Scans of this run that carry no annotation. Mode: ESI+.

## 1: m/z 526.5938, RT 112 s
152.072 <100>,
178.046 <131>,
196.061 <1000>,
197.059 <109>,
252.023 <364>,
261.025 <284>,
262.010 <258>,
290.039 <93>,
322.046 <108>,
331.985 <118>,
332.037 <896>,
349.998 <129>,
432.955 <98>,
467.006 <139>,
471.031 <291>,
485.022 <471>,
486.029 <95>

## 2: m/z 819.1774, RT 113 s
252.019 <21>,
270.031 <29>,
385.071 <124>,
386.075 <54>,
403.081 <99>,
404.080 <32>,
429.063 <348>,
430.066 <79>,
447.073 <1000>,
448.075 <273>,
449.074 <55>,
465.080 <31>,
624.111 <49>

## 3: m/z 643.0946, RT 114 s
196.066 <48>,
218.048 <53>,
240.024 <56>,
445.031 <156>,
446.048 <49>,
448.034 <1000>,
448.538 <655>,
449.043 <131>,
449.537 <103>,
450.036 <77>,
450.551 <55>,
451.041 <374>,
451.128 <47>,
469.058 <235>,
470.057 <52>,
501.038 <48>,
550.949 <53>

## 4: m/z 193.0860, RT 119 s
80.050 <735>,
81.054 <23>,
92.048 <32>,
107.048 <23>,
108.045 <1000>,
109.050 <23>,
110.061 <49>,
136.039 <427>,
150.055 <23>,
178.049 <70>

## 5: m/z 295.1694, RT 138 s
84.961 <145>,
91.055 <832>,
92.057 <184>,
107.050 <67>,
119.049 <560>,
136.075 <1000>,
137.080 <60>,
186.923 <55>

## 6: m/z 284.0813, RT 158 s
70.065 <63>,
92.049 <165>,
103.054 <54>,
110.060 <43>,
120.044 <515>,
121.047 <56>,
135.032 <122>,
148.039 <1000>,
149.044 <120>,
166.050 <520>,
198.060 <57>,
223.088 <185>,
224.086 <59>,
226.913 <42>,
237.930 <45>,
239.078 <143>,
267.076 <214>,
268.135 <46>

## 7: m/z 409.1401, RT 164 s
86.098 <58>,
123.044 <57>,
146.026 <53>,
187.049 <168>,
255.082 <106>,
257.102 <112>,
287.114 <45>,
301.093 <1000>,
302.095 <91>,
313.131 <78>,
316.119 <54>,
319.104 <130>,
325.137 <78>,
331.139 <57>,
343.143 <173>,
361.161 <47>,
371.211 <53>,
373.116 <64>,
391.122 <743>,
391.199 <64>,
392.130 <238>,
409.137 <208>

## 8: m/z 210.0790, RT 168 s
65.039 <27>,
80.050 <816>,
81.034 <72>,
84.959 <66>,
91.053 <47>,
92.049 <58>,
93.034 <25>,
93.057 <30>,
102.973 <32>,
108.045 <1000>,
109.047 <46>,
110.060 <38>,
136.039 <687>,
137.042 <97>,
146.092 <21>,
146.975 <23>,
149.048 <26>,
176.982 <70>,
192.065 <55>

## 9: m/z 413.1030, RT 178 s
124.076 <143>,
138.091 <618>,
139.096 <56>,
168.066 <77>,
186.094 <40>,
200.071 <266>,
214.086 <62>,
227.120 <80>,
232.099 <68>,
255.114 <490>,
256.119 <95>,
260.092 <544>,
261.098 <39>,
273.125 <1000>,
274.126 <249>,
275.113 <44>,
277.117 <182>,
278.122 <44>,
333.085 <40>,
377.075 <233>,
378.085 <57>,
395.088 <154>

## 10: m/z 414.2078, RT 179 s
108.045 <39>,
124.076 <124>,
125.079 <26>,
138.092 <677>,
139.096 <71>,
168.066 <59>,
200.071 <198>,
201.075 <45>,
214.087 <42>,
227.118 <76>,
232.097 <35>,
255.114 <393>,
256.119 <71>,
257.092 <39>,
260.093 <336>,
261.094 <58>,
273.124 <1000>,
274.128 <192>,
275.109 <28>,
277.118 <100>,
377.077 <54>,
395.091 <35>

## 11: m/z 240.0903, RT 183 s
67.054 <39>,
77.041 <38>,
79.042 <211>,
79.055 <156>,
80.049 <92>,
91.057 <35>,
106.029 <31>,
106.065 <690>,
107.037 <244>,
107.068 <73>,
120.043 <36>,
134.060 <413>,
135.032 <1000>,
135.063 <61>,
138.990 <54>,
153.043 <235>,
156.996 <32>,
162.055 <735>,
163.059 <69>,
176.980 <32>,
180.070 <49>,
181.065 <38>

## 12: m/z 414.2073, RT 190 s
108.045 <99>,
122.061 <29>,
123.068 <30>,
124.076 <129>,
138.092 <741>,
139.095 <61>,
140.072 <29>,
168.066 <132>,
200.071 <265>,
213.103 <40>,
214.086 <51>,
227.120 <61>,
255.113 <466>,
256.114 <80>,
257.094 <41>,
259.107 <25>,
260.091 <394>,
261.097 <56>,
273.124 <1000>,
274.126 <172>,
275.106 <41>,
277.118 <134>

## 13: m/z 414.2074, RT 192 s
108.045 <79>,
122.061 <32>,
123.066 <32>,
124.076 <116>,
138.092 <686>,
139.095 <88>,
150.056 <30>,
168.066 <106>,
200.071 <216>,
201.074 <30>,
213.103 <45>,
214.091 <26>,
227.119 <62>,
255.114 <438>,
256.114 <72>,
257.093 <72>,
260.092 <367>,
261.095 <56>,
273.124 <1000>,
274.127 <186>,
275.103 <30>,
277.119 <144>

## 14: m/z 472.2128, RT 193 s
124.077 <45>,
138.091 <65>,
169.059 <22>,
182.084 <38>,
183.088 <26>,
281.090 <58>,
299.104 <686>,
300.103 <112>,
301.114 <23>,
317.113 <1000>,
318.116 <214>,
319.124 <39>,
335.124 <57>

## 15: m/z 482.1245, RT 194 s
148.040 <476>,
149.042 <129>,
150.091 <49>,
166.050 <1000>,
167.055 <111>,
249.072 <54>,
256.027 <49>,
319.037 <59>,
320.059 <50>,
385.052 <78>,
392.081 <56>,
451.289 <52>

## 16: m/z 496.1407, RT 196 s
106.065 <41>,
120.081 <43>,
134.060 <42>,
136.039 <36>,
162.055 <541>,
163.060 <27>,
173.129 <20>,
178.050 <32>,
180.066 <1000>,
181.072 <73>,
188.914 <25>,
281.056 <188>,
282.062 <40>,
299.067 <750>,
300.069 <99>,
317.075 <311>,
318.082 <77>,
325.086 <23>,
459.118 <23>,
476.112 <26>

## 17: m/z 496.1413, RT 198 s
86.095 <102>,
134.061 <58>,
162.055 <936>,
163.061 <146>,
165.101 <62>,
180.066 <1000>,
180.107 <61>,
181.068 <195>,
237.142 <61>,
281.057 <170>,
299.068 <654>,
300.073 <164>,
317.077 <745>,
318.076 <65>,
325.084 <93>,
330.122 <79>,
345.093 <66>,
387.059 <63>,
458.097 <101>,
476.125 <77>,
477.105 <60>,
494.114 <71>

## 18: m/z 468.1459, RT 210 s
208.097 <57>,
273.086 <63>,
299.104 <58>,
317.115 <75>,
329.079 <59>,
331.068 <87>,
374.079 <64>,
375.069 <49>,
376.127 <56>,
377.072 <90>,
378.110 <54>,
405.094 <48>,
411.122 <48>,
414.113 <122>,
415.109 <52>,
432.120 <1000>,
433.121 <296>,
434.129 <128>,
450.127 <783>,
451.133 <361>,
452.140 <122>,
468.142 <194>

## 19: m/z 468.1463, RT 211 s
156.078 <73>,
180.109 <66>,
255.077 <80>,
282.062 <69>,
297.086 <83>,
298.096 <71>,
299.103 <81>,
347.075 <70>,
375.057 <109>,
376.060 <66>,
377.073 <73>,
378.110 <93>,
404.117 <109>,
414.111 <110>,
415.110 <74>,
432.118 <922>,
433.122 <330>,
435.200 <94>,
445.152 <70>,
450.131 <1000>,
451.133 <236>,
468.140 <153>

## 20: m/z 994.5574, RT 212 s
644.015 <64>,
648.124 <47>,
671.323 <67>,
684.295 <53>,
768.379 <1000>,
769.381 <493>,
770.390 <163>,
872.539 <56>,
905.560 <53>,
994.547 <433>

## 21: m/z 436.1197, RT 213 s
120.081 <28>,
344.102 <22>,
372.094 <55>,
400.093 <1000>,
401.044 <24>,
401.096 <277>,
402.101 <51>,
418.104 <486>,
419.104 <137>,
420.112 <34>

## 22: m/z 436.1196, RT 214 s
120.079 <24>,
356.108 <30>,
372.100 <79>,
398.075 <28>,
400.094 <1000>,
401.097 <251>,
418.105 <430>,
419.105 <116>,
420.102 <26>,
436.114 <119>

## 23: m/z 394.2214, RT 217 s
120.081 <39>,
121.088 <35>,
124.076 <184>,
138.092 <54>,
179.096 <36>,
180.102 <1000>,
181.105 <104>,
303.170 <46>

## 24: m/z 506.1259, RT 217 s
119.090 <25>,
180.066 <26>,
309.143 <24>,
309.944 <22>,
315.058 <32>,
333.071 <26>,
362.125 <22>,
422.870 <23>,
443.157 <33>,
452.089 <420>,
453.059 <28>,
453.091 <60>,
454.088 <28>,
467.103 <24>,
470.098 <1000>,
471.103 <324>,
472.112 <37>,
488.106 <659>,
489.117 <347>,
490.110 <61>,
491.084 <35>

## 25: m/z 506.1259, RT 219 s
140.069 <51>,
159.092 <65>,
180.101 <130>,
259.074 <50>,
334.052 <50>,
356.950 <51>,
377.038 <77>,
393.037 <50>,
432.117 <57>,
452.089 <291>,
453.094 <83>,
454.099 <122>,
470.101 <1000>,
471.096 <161>,
472.116 <88>,
488.110 <685>,
489.113 <415>,
503.120 <106>

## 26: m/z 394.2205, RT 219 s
86.097 <146>,
120.081 <210>,
124.077 <215>,
125.081 <64>,
138.094 <69>,
162.982 <50>,
176.106 <49>,
180.102 <1000>,
182.994 <56>,
205.050 <80>,
230.992 <62>,
239.070 <50>,
248.986 <52>,
281.061 <56>,
288.719 <51>,
303.177 <111>,
347.056 <50>,
357.022 <50>,
365.112 <50>

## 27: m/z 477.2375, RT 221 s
70.065 <382>,
72.080 <76>,
120.082 <569>,
121.084 <88>,
180.102 <34>,
183.151 <43>,
202.082 <33>,
219.149 <200>,
229.156 <1000>,
230.158 <159>,
244.101 <53>,
247.141 <84>,
272.090 <40>,
290.104 <61>,
307.129 <76>,
308.132 <33>,
309.082 <29>,
335.107 <52>,
376.222 <34>,
437.000 <31>,
442.103 <79>,
460.110 <43>

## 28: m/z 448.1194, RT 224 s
126.090 <26>,
138.089 <35>,
258.036 <25>,
292.074 <40>,
322.129 <70>,
326.134 <32>,
351.054 <32>,
354.655 <27>,
356.100 <29>,
384.097 <187>,
385.106 <60>,
412.093 <1000>,
413.095 <287>,
414.104 <117>,
430.105 <544>,
431.110 <218>,
432.115 <39>,
445.136 <33>,
448.114 <120>

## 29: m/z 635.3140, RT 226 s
148.075 <40>,
180.103 <38>,
343.165 <1000>,
343.217 <42>,
344.170 <204>,
381.415 <34>,
402.414 <37>,
466.237 <51>,
467.244 <87>,
507.476 <40>,
510.237 <72>,
511.229 <47>,
525.724 <40>,
602.029 <36>,
617.276 <47>,
632.331 <40>,
635.306 <314>

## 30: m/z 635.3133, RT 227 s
70.064 <72>,
86.098 <62>,
302.009 <59>,
332.155 <51>,
343.165 <1000>,
344.169 <247>,
467.245 <61>,
507.226 <56>,
510.233 <192>,
511.237 <136>,
559.223 <55>,
598.226 <51>,
633.344 <51>

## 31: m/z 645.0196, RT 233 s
186.087 <26>,
237.076 <24>,
270.155 <26>,
303.170 <68>,
326.148 <24>,
333.063 <1000>,
334.067 <136>,
335.065 <106>,
336.059 <32>,
430.963 <26>,
470.910 <28>,
493.821 <26>,
499.056 <29>,
504.012 <24>,
567.782 <34>,
622.051 <25>,
642.133 <27>,
645.010 <179>

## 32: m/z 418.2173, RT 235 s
120.080 <35>,
121.086 <36>,
174.056 <31>,
234.116 <29>,
235.121 <141>,
236.130 <23>,
249.139 <54>,
250.147 <56>,
294.136 <1000>,
295.139 <273>,
296.142 <35>,
418.213 <51>

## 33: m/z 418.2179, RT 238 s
107.072 <77>,
120.083 <82>,
131.085 <67>,
180.104 <93>,
183.122 <57>,
226.171 <62>,
249.141 <109>,
294.135 <1000>,
295.141 <119>,
349.014 <55>,
384.063 <79>

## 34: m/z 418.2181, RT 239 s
120.080 <72>,
121.088 <34>,
130.065 <24>,
174.056 <26>,
234.117 <23>,
235.125 <115>,
246.936 <27>,
249.142 <103>,
250.139 <41>,
294.138 <1000>,
295.139 <226>,
296.141 <55>

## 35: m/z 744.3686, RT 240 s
180.102 <796>,
181.111 <60>,
273.129 <37>,
303.171 <1000>,
304.173 <66>,
305.180 <35>,
317.116 <114>,
318.112 <33>,
424.017 <32>,
442.197 <81>,
449.676 <29>,
470.938 <36>,
531.138 <37>,
539.034 <35>,
742.163 <29>

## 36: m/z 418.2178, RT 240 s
109.100 <63>,
120.080 <149>,
128.986 <48>,
234.109 <48>,
235.126 <86>,
236.961 <82>,
249.141 <111>,
253.080 <49>,
266.112 <57>,
279.116 <91>,
285.046 <66>,
293.122 <64>,
294.136 <1000>,
295.143 <230>,
384.058 <70>

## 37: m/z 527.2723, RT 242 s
130.067 <437>,
180.102 <121>,
234.093 <46>,
245.137 <56>,
255.114 <129>,
256.214 <52>,
261.121 <124>,
273.124 <1000>,
274.126 <255>,
280.040 <45>,
301.151 <50>,
329.067 <50>,
398.205 <105>,
399.222 <65>,
402.198 <149>,
412.312 <54>,
430.331 <46>,
462.062 <63>,
506.231 <50>,
510.290 <103>,
511.284 <48>,
520.264 <100>

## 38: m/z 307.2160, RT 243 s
75.028 <167>,
104.982 <61>,
118.999 <110>,
121.014 <858>,
137.009 <1000>,
138.009 <85>,
138.992 <76>,
139.026 <62>,
153.003 <473>,
154.003 <93>,
155.019 <285>,
156.018 <69>,
156.997 <59>,
157.018 <55>,
158.998 <55>,
171.014 <850>,
172.014 <154>,
172.994 <153>,
175.004 <75>,
206.083 <103>,
263.079 <119>,
291.082 <55>

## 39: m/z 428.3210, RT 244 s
100.077 <411>,
110.059 <186>,
121.101 <146>,
128.072 <585>,
140.108 <135>,
156.108 <196>,
157.107 <130>,
159.116 <172>,
161.133 <289>,
186.023 <147>,
200.103 <360>,
209.105 <122>,
249.105 <119>,
253.199 <231>,
255.213 <166>,
263.148 <130>,
273.221 <184>,
301.252 <117>,
319.169 <122>,
399.024 <119>,
426.298 <119>,
428.315 <1000>

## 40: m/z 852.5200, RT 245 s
303.078 <11>,
654.177 <12>,
831.408 <11>,
852.513 <1000>

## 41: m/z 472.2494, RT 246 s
124.080 <64>,
138.093 <34>,
168.066 <131>,
180.103 <1000>,
181.106 <145>,
202.085 <24>,
244.043 <23>,
303.169 <80>,
304.171 <43>,
307.207 <21>,
317.117 <20>,
322.054 <20>,
347.162 <117>,
348.156 <30>,
370.153 <23>

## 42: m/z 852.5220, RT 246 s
129.105 <52>,
298.076 <51>,
303.172 <54>,
494.228 <43>,
515.581 <46>,
644.013 <46>,
758.003 <41>,
852.512 <1000>

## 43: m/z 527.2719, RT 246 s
120.081 <35>,
124.074 <75>,
126.091 <37>,
130.066 <284>,
131.070 <41>,
138.089 <30>,
148.002 <42>,
180.105 <54>,
213.093 <31>,
216.757 <32>,
256.109 <43>,
261.122 <64>,
273.124 <1000>,
274.129 <159>,
275.123 <35>,
303.165 <35>,
337.230 <31>,
378.155 <34>,
379.053 <35>,
384.427 <31>,
398.202 <32>,
525.286 <57>

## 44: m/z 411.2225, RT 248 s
180.102 <97>,
229.057 <261>,
237.086 <104>,
237.111 <111>,
247.068 <292>,
248.067 <186>,
255.096 <401>,
265.079 <990>,
266.080 <100>,
278.034 <129>,
283.088 <576>,
283.127 <97>,
285.085 <103>,
311.169 <126>,
314.036 <95>,
324.140 <167>,
325.171 <94>,
334.139 <123>,
359.246 <126>,
382.387 <89>,
392.103 <158>,
409.203 <1000>

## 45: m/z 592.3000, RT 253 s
255.211 <344>,
343.166 <1000>,
344.170 <294>,
375.166 <139>,
376.166 <128>,
394.315 <100>,
412.327 <76>,
416.289 <91>,
434.304 <102>,
435.311 <76>,
466.235 <82>,
467.246 <102>,
485.235 <305>,
486.236 <98>,
514.260 <111>,
515.264 <112>,
532.270 <858>,
533.275 <253>,
534.269 <141>,
574.286 <173>,
589.329 <251>,
592.293 <320>

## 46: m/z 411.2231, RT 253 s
84.960 <79>,
124.075 <113>,
180.102 <142>,
219.072 <87>,
229.059 <151>,
237.086 <57>,
247.070 <384>,
248.070 <71>,
255.094 <144>,
265.080 <679>,
266.077 <63>,
267.078 <175>,
283.091 <238>,
284.091 <159>,
285.091 <170>,
342.111 <57>,
350.952 <50>,
374.080 <98>,
391.180 <67>,
393.204 <149>,
409.199 <436>,
411.218 <1000>

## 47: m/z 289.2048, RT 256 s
75.025 <84>,
118.998 <312>,
121.015 <656>,
122.014 <62>,
122.993 <181>,
124.987 <49>,
137.009 <758>,
138.007 <74>,
138.988 <58>,
139.009 <91>,
139.022 <103>,
153.005 <597>,
154.005 <103>,
154.990 <53>,
155.020 <584>,
156.016 <90>,
157.000 <256>,
168.983 <54>,
171.014 <1000>,
172.016 <151>,
172.996 <70>,
173.010 <97>

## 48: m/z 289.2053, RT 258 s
75.027 <60>,
104.985 <83>,
114.953 <83>,
118.998 <188>,
120.000 <71>,
121.014 <448>,
122.993 <80>,
132.964 <67>,
137.008 <589>,
138.009 <65>,
138.988 <148>,
139.006 <83>,
150.973 <73>,
153.003 <417>,
154.004 <69>,
155.019 <364>,
157.000 <152>,
168.983 <61>,
171.014 <1000>,
172.017 <111>,
172.994 <84>,
173.014 <79>

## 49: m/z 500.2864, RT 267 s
180.104 <33>,
380.332 <944>,
381.335 <316>,
382.355 <23>,
500.280 <1000>

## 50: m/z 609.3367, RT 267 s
124.076 <85>,
180.103 <1000>,
181.103 <141>,
182.109 <50>,
287.137 <48>,
299.146 <53>,
302.983 <61>,
303.170 <753>,
304.170 <214>,
317.150 <89>,
387.009 <49>,
412.227 <66>,
463.239 <59>,
482.136 <42>,
483.151 <98>,
484.251 <92>,
518.756 <50>,
587.262 <68>

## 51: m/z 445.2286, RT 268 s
93.072 <66>,
99.086 <57>,
127.026 <57>,
128.069 <75>,
156.103 <79>,
161.133 <272>,
163.113 <95>,
175.034 <76>,
193.086 <62>,
215.081 <64>,
224.090 <61>,
250.113 <64>,
255.208 <186>,
273.222 <291>,
359.143 <65>,
379.031 <68>,
383.296 <85>,
399.216 <62>,
412.319 <58>,
412.413 <56>,
430.337 <1000>,
431.335 <113>

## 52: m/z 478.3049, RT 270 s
134.094 <52>,
236.014 <48>,
254.166 <52>,
287.157 <55>,
299.107 <101>,
310.917 <66>,
317.114 <83>,
363.167 <48>,
380.332 <559>,
381.334 <215>,
382.346 <1000>,
383.352 <314>,
387.225 <107>,
397.039 <52>,
397.237 <63>,
398.345 <51>,
399.351 <70>,
400.350 <68>,
401.360 <48>

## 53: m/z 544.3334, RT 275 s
121.103 <138>,
133.102 <206>,
136.039 <193>,
145.101 <196>,
147.117 <208>,
159.118 <158>,
185.133 <158>,
199.148 <185>,
208.059 <153>,
211.145 <140>,
213.165 <182>,
218.082 <338>,
227.143 <247>,
227.181 <200>,
236.092 <465>,
276.118 <164>,
295.241 <281>,
319.242 <484>,
337.252 <1000>,
338.256 <263>,
490.296 <612>,
491.295 <259>

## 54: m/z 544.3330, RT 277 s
93.070 <141>,
105.069 <108>,
107.087 <176>,
121.102 <161>,
133.101 <146>,
145.104 <137>,
147.115 <141>,
154.052 <227>,
199.148 <183>,
213.163 <337>,
218.082 <196>,
223.149 <127>,
227.145 <108>,
227.181 <165>,
236.091 <613>,
281.190 <111>,
293.224 <170>,
295.240 <287>,
319.241 <241>,
337.255 <1000>,
338.258 <271>,
490.295 <385>

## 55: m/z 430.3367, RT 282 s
84.962 <62>,
112.076 <184>,
123.081 <69>,
140.111 <55>,
145.102 <63>,
149.017 <53>,
149.126 <53>,
161.133 <66>,
162.128 <460>,
180.098 <58>,
199.147 <55>,
213.167 <58>,
271.208 <198>,
273.217 <77>,
392.175 <60>,
394.312 <185>,
395.320 <69>,
396.318 <55>,
412.322 <1000>,
413.326 <330>,
414.338 <168>,
430.332 <535>

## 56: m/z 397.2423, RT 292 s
95.088 <269>,
135.121 <217>,
186.949 <200>,
232.038 <214>,
259.131 <317>,
293.109 <290>,
319.203 <197>,
379.311 <390>,
380.316 <255>,
395.221 <873>,
395.257 <548>,
397.241 <1000>

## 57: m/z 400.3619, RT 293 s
98.096 <25>,
116.063 <20>,
119.085 <22>,
131.001 <18>,
236.055 <18>,
361.019 <16>,
398.343 <102>,
400.357 <1000>

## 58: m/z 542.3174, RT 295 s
209.132 <36>,
225.164 <26>,
227.144 <48>,
236.092 <85>,
253.162 <28>,
293.233 <26>,
335.239 <77>,
337.252 <46>,
338.261 <35>,
349.080 <55>,
353.245 <52>,
438.073 <44>,
456.083 <35>,
464.093 <92>,
482.099 <29>,
490.299 <31>,
492.082 <271>,
500.111 <31>,
510.093 <1000>,
511.095 <144>,
528.101 <516>,
529.111 <51>

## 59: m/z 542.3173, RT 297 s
199.150 <32>,
211.151 <24>,
227.182 <27>,
229.160 <25>,
236.092 <50>,
331.069 <73>,
335.234 <28>,
337.255 <62>,
353.247 <54>,
357.047 <24>,
456.093 <24>,
464.087 <78>,
467.093 <24>,
482.095 <37>,
490.301 <65>,
492.082 <255>,
493.083 <27>,
510.094 <1000>,
511.096 <97>,
526.094 <50>,
528.103 <639>,
529.107 <87>

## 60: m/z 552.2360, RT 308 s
163.146 <67>,
166.045 <42>,
175.150 <51>,
189.164 <57>,
201.166 <57>,
251.096 <49>,
349.176 <44>,
361.063 <42>,
395.226 <612>,
396.228 <146>,
413.236 <1000>,
414.245 <235>,
431.248 <340>,
432.245 <71>,
449.260 <101>,
493.194 <511>,
494.190 <196>,
511.204 <692>,
512.208 <166>,
513.202 <60>,
529.216 <356>,
530.219 <121>

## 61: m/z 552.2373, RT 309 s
163.150 <48>,
337.168 <48>,
357.282 <132>,
395.225 <543>,
396.231 <126>,
413.236 <1000>,
414.240 <272>,
415.238 <47>,
419.117 <55>,
431.247 <368>,
432.251 <158>,
449.253 <118>,
475.182 <45>,
493.193 <932>,
494.199 <212>,
511.205 <951>,
512.206 <241>,
513.215 <96>,
529.214 <641>,
530.216 <161>,
531.217 <101>,
547.224 <157>

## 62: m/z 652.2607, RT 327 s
99.987 <20>,
142.938 <205>,
144.934 <21>,
263.160 <31>,
335.214 <31>,
532.229 <23>,
532.303 <1000>,
533.310 <310>,
534.310 <84>,
551.247 <22>,
554.286 <262>,
555.244 <25>,
555.289 <81>,
556.298 <24>,
572.294 <283>,
573.301 <71>,
623.271 <31>,
626.854 <21>,
632.234 <22>,
650.246 <21>

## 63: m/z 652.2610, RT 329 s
142.937 <140>,
153.052 <36>,
321.261 <34>,
383.258 <34>,
514.297 <52>,
531.262 <51>,
532.304 <1000>,
533.310 <374>,
534.306 <71>,
548.267 <58>,
549.269 <40>,
554.286 <180>,
555.283 <78>,
556.296 <37>,
566.280 <106>,
572.300 <232>,
573.303 <84>,
584.280 <50>,
585.299 <72>,
602.301 <163>,
603.308 <80>,
604.304 <42>

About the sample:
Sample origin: Homo sapiens
Instrument: maXis
Preparation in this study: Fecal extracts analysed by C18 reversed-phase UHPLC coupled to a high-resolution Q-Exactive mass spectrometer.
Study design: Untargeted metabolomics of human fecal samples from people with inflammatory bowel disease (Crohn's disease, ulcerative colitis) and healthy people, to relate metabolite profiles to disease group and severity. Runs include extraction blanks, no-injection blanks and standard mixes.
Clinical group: inflammatory bowel disease
Material: feces
Dataset: IBD Severity Part 2 Human Samples
Repository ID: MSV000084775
